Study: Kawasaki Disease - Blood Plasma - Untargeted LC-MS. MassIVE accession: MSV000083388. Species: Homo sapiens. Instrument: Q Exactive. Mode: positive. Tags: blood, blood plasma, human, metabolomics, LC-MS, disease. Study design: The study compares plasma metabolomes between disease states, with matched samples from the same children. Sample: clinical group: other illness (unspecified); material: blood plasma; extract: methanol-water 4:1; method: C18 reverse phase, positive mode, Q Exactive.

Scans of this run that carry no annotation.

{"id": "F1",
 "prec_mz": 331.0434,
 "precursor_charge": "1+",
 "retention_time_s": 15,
 "mass": [56.9652,80.9480,82.9451,96.9220,98.9191,125.1076,140.0684,164.0235,174.0456,181.0652,196.9272,197.0591,199.0758,214.8925,217.0863,225.0547,243.0655,269.0446,287.0550,305.0664],
 "i": [24,100,56,89,24,11,19,9,8,9,11,11,20,10,11,65,50,32,85,22]}

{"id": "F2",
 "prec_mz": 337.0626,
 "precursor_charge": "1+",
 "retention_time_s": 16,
 "mass": [62.9822,72.0811,80.9481,103.9845,132.0033,138.0526,146.0188,160.0347,164.0295,175.0456,178.0088,203.0767,204.0245,217.0561,221.0527,221.0875,233.0513,235.0670,247.0668,261.0461,279.0566,337.0621],
 "i": [4,2,2,2,17,7,6,3,3,9,6,14,29,6,2,6,6,2,7,3,18,100]}

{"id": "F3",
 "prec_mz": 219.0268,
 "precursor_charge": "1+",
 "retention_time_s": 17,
 "mass": [80.9481,82.9451,85.0284,90.9767,98.9187,98.9755,116.9858,130.0501,159.0508,176.9410,177.0614,219.0269],
 "i": [4,100,5,26,2,11,6,2,7,2,3,2]}

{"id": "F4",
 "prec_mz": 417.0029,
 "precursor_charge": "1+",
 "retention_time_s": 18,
 "mass": [62.9823,80.9479,96.9218,132.0031,199.9906,204.0239,255.0331,269.0486,323.0202,337.0373,353.0306,359.0430,381.0258],
 "i": [4,2,2,2,26,2,10,5,5,6,3,8,100]}

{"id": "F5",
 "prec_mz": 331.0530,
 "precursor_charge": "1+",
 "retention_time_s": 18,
 "mass": [56.9653,80.9482,96.9220,125.1074,142.0177,164.0232,172.0282,181.0649,199.0753,200.0237,201.0546,213.0545,217.0859,225.0549,231.0653,243.0654,251.0333,261.0759,269.0447,287.0553,305.0655,331.0509],
 "i": [29,8,12,11,8,12,7,14,27,8,9,6,9,77,10,68,7,13,34,100,28,84]}

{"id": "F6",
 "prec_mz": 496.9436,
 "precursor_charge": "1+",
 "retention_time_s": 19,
 "mass": [50.9359,55.9901,59.0478,68.9452,80.9481,111.8486,211.0515,355.3726,403.0074,460.9677],
 "i": [6,6,6,7,20,7,7,8,100,14]}

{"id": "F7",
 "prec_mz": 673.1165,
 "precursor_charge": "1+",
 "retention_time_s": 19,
 "mass": [108.1090,199.9911,204.0244,211.0597,221.0862,279.0580,315.0803,337.0622,368.0566,381.0258,534.4952],
 "i": [3,8,8,3,4,6,59,100,4,30,4]}

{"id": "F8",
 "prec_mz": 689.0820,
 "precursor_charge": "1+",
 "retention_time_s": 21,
 "mass": [166.1020,182.0427,183.0622,315.0800,353.0363,353.1985,396.9955],
 "i": [5,6,5,100,20,5,13]}

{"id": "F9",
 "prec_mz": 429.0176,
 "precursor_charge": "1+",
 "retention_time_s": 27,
 "mass": [53.0204,73.9529,104.8981,110.9991,225.0562,243.0654,261.0775,269.0442,287.0553,305.0665,331.0455,331.0827,332.4109],
 "i": [5,6,7,7,28,21,10,10,50,27,100,6,6]}

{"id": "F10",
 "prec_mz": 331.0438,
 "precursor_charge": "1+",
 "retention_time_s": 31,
 "mass": [56.9653,125.1074,142.0176,144.0330,146.0128,164.0235,172.0284,181.0646,182.0339,199.0755,201.0555,213.0545,217.0869,225.0548,231.0649,243.0655,251.0341,261.0753,269.0444,287.0553,305.0658,331.0461],
 "i": [33,13,7,6,7,14,8,15,7,33,8,5,7,80,8,68,10,16,43,100,37,72]}

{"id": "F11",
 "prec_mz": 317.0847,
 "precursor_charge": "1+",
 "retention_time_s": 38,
 "mass": [144.9382,209.1040,231.0563,289.0619,317.0853],
 "i": [5,5,13,21,100]}

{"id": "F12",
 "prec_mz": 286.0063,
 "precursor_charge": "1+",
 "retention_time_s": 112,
 "mass": [62.0854,62.9373,163.0059,165.9943,167.0526,181.0172,183.0333,190.9424,195.9841,199.0279,217.0391,244.9803,262.9909,281.0003],
 "i": [7,5,12,10,7,71,8,8,8,100,13,15,89,44]}

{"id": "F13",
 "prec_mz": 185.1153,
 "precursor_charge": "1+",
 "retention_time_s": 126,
 "mass": [83.9176,84.9598,102.9703,116.0015,143.9968,162.0076,182.1286,185.1151],
 "i": [8,100,21,8,14,21,7,83]}

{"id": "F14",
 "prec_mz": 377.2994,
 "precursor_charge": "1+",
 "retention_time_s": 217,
 "mass": [101.0599,119.0858,133.1014,145.1013,159.1165,163.1421,185.1329,199.1483,203.1736,209.1328,217.1893,227.1435,231.2052,245.1540,245.2205,247.1687,258.2283,273.1851,323.2678,341.2785,359.2888,377.2994],
 "i": [3,3,3,5,3,5,3,3,6,4,10,5,7,7,3,3,3,4,5,6,100,16]}

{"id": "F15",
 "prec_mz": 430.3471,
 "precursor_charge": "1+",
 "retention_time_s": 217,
 "mass": [101.0600,163.1434,185.1320,203.1735,207.1376,217.1895,227.1424,231.2055,245.1538,323.2673,340.2706,341.2771,358.2821,359.2886,377.2992],
 "i": [2,2,2,4,2,6,4,4,5,4,3,9,27,100,41]}

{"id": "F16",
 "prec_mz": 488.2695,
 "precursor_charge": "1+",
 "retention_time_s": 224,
 "mass": [81.9334,83.8809,376.6920,448.9000,470.2542,488.2689],
 "i": [7,6,7,7,11,100]}

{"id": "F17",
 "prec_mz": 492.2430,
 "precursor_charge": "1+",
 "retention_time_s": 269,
 "mass": [56.9653,72.9601,81.0457,88.0645,217.0924,219.1056,233.0845,235.1010,237.1159,251.0965,252.0581,281.1065,299.1174,451.2165,469.2264,472.8881],
 "i": [62,9,5,4,9,29,30,13,43,13,5,56,55,100,82,5]}

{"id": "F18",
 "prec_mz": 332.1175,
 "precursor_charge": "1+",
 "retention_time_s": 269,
 "mass": [54.0650,56.9653,57.9111,84.9601,115.0065,219.1059,233.0857,235.0999,237.1174,281.1060,291.0904,299.1169,309.1019],
 "i": [4,31,5,10,6,14,17,8,26,56,100,78,40]}

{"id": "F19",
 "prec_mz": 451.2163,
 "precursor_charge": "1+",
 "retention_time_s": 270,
 "mass": [56.9654,72.9600,74.0466,76.8930,115.0070,133.0171,215.0742,217.0905,219.1052,233.0851,235.1015,237.1164,251.0954,261.7608,281.1061,299.1169,326.1151,451.2161],
 "i": [94,14,5,5,9,6,7,6,26,48,22,65,30,5,63,83,7,100]}

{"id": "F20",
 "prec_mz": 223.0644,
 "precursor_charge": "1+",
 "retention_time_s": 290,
 "mass": [59.0023,66.0223,84.9599,212.9150,217.0840,223.0636],
 "i": [14,16,100,21,18,44]}

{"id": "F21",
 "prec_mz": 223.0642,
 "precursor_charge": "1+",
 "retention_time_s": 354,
 "mass": [55.8985,63.0895,67.8821,84.9596,96.9189,103.0121,134.0958,135.8783,194.2237,223.0638],
 "i": [41,45,47,100,51,50,49,54,52,89]}

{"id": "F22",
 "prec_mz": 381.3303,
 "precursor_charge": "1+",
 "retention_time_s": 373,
 "mass": [129.0479,138.9474,145.0428,363.3206,365.2982,381.3301],
 "i": [24,6,18,8,5,100]}
